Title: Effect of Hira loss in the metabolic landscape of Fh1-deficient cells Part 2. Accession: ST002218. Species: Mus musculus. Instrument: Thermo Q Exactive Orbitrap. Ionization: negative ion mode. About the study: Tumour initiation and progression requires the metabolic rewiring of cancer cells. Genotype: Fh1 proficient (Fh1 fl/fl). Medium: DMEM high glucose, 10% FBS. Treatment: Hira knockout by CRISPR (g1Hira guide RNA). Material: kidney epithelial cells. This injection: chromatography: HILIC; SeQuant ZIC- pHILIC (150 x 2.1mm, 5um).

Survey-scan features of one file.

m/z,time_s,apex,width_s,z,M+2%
430.085,259,4.3e5,18,1,-
176.056,259,4.2e5,19,-,-
129.056,259,4.0e5,18,-,-
131.084,259,1.9e5,18,-,-
701.236,259,1.5e5,18,1,-
130.101,259,1.2e5,15,-,-
219.185,259,1.1e5,11,-,-
581.110,259,1.1e5,14,-,-
428.171,259,9.8e4,8,-,-
130.098,259,8.2e4,9,-,-
399.019,259,7.8e4,20,-,-
852.262,259,7.7e4,15,-,-
128.021,260,4.7e5,15,-,-
366.168,260,4.1e5,18,-,-
80.965,260,2.9e5,74,-,-
128.054,260,2.0e5,14,-,-
128.045,260,1.8e5,19,-,-
158.082,260,1.7e5,19,-,-
368.108,260,1.4e5,10,-,-
139.023,260,9.5e4,21,-,-
482.176,260,6.9e4,10,-,-
340.127,261,2.5e5,25,-,-
533.231,261,2.4e5,19,1,-
128.025,261,1.9e5,16,-,-
185.118,261,1.2e5,13,-,-
298.141,261,9.9e4,16,-,-
310.115,261,9.0e4,21,-,-
422.219,261,7.9e4,8,-,-
491.152,262,1.2e5,19,-,-
243.956,262,9.0e4,19,-,-
242.104,262,8.6e4,14,-,-
98.025,264,8.5e5,29,-,-
301.042,264,1.6e5,28,-,-
150.017,265,5.3e5,33,-,-
140.986,265,3.8e5,14,-,-
294.120,265,1.4e5,9,-,-
173.045,265,1.1e5,18,-,-
459.083,265,7.1e4,9,-,-
199.134,266,1.0e5,174,-,-
189.088,267,1.5e5,24,-,-
510.246,267,1.0e5,14,-,-
82.030,267,8.6e4,15,-,-
83.025,267,8.4e4,9,-,-
116.035,269,6.2e5,10,-,-
115.004,269,4.9e5,11,-,-
106.041,269,1.4e5,10,-,-
190.010,269,1.2e5,15,-,-
160.061,269,8.7e4,19,-,-
127.051,269,7.7e4,44,-,-
317.079,270,3.3e5,16,-,-
165.077,270,1.6e5,14,-,-
297.071,271,3.3e5,11,-,-
219.103,271,2.8e5,83,1,-
275.089,271,7.8e4,14,-,-
139.051,271,7.3e4,9,-,-
237.092,272,9.0e4,8,-,-
137.001,272,7.7e4,21,-,-
253.050,274,2.0e5,18,-,-
101.057,274,7.2e4,8,-,-
115.004,275,6.3e5,6,1,-
117.019,275,4.9e5,69,-,-
144.030,275,4.7e5,13,1,-
96.009,275,3.9e5,110,-,-
130.095,275,1.7e5,63,-,-
130.072,275,1.1e5,15,-,-
125.061,275,7.1e4,90,-,-
398.161,275,6.9e4,15,-,-
115.040,276,4.9e5,13,-,-
116.072,276,3.5e5,18,-,-
178.072,276,3.4e5,18,-,-
260.129,276,9.7e4,48,-,-
130.091,277,2.9e5,15,-,-
126.020,277,2.5e5,19,-,-
146.051,277,1.7e5,24,-,-
195.044,277,1.0e5,19,-,-
79.956,277,8.4e4,14,-,-
145.062,277,7.5e4,13,-,-
115.004,279,6.4e5,5,1,-
144.030,279,4.7e5,7,-,-
87.009,279,4.6e5,36,-,-
130.092,279,3.7e5,15,-,-
130.082,279,3.3e5,10,-,-
250.037,279,1.8e5,43,-,-
84.046,279,1.1e5,18,-,-
130.074,279,1.1e5,13,-,-
70.030,279,8.9e4,24,-,-
108.022,279,7.9e4,77,-,-
380.187,279,7.2e4,9,-,-
104.035,280,5.0e5,19,-,-
163.076,280,7.5e4,35,-,-
319.131,280,7.1e4,8,-,-
130.083,281,3.4e5,16,-,-
282.252,281,7.7e4,16,-,-
334.126,281,7.1e4,20,-,-
130.105,281,7.1e4,19,-,-
99.082,281,7.0e4,16,-,-
382.207,281,6.9e4,34,-,-
74.025,282,5.4e5,25,-,-
357.134,282,3.5e5,25,1,-
239.130,282,1.1e5,13,-,-
